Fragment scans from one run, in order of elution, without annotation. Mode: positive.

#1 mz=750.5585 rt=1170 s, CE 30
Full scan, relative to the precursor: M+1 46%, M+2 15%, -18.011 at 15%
88.112 100

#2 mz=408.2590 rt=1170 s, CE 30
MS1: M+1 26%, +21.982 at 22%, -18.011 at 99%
88.112 100
97.065 85
111.946 87
195.123 74
216.038 77

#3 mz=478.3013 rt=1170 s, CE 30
88.112 100

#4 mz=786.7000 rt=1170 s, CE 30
88.112 100
184.073 81
189.979 41
669.664 44

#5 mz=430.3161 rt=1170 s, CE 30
59.060 26
88.112 100
102.128 28
204.209 15

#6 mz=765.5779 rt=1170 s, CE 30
102.128 100
103.131 9
121.102 10
145.192 8
520.448 10
521.448 16
579.927 8

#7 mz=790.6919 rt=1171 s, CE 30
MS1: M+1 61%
133.087 56
184.074 100
452.270 36
611.812 38

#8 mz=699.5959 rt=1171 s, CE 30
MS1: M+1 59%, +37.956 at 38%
105.000 100
149.467 37

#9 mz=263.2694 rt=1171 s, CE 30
50.989 12
121.885 14
132.138 100
144.103 13
146.155 12

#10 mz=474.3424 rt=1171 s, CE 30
59.060 51
74.639 23
88.112 100
97.824 22
165.577 20

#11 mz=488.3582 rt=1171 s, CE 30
59.060 25
79.963 19
88.112 100
102.128 28

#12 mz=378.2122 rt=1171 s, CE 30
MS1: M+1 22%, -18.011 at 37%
50.040 41
88.112 100
97.065 64
300.362 43

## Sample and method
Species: Caenorhabditis elegans
Instrument: Thermo Orbitrap ID-X Tribrid
Sample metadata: method: positive mode lipidomics, C18; material: whole worms (day 1 adults); time: day 1 adult; genotype: osm-8(dr170) mutant; medium: NGM plates with OP50, 51 mM NaCl; sample source: C.Elegans tissue
Title: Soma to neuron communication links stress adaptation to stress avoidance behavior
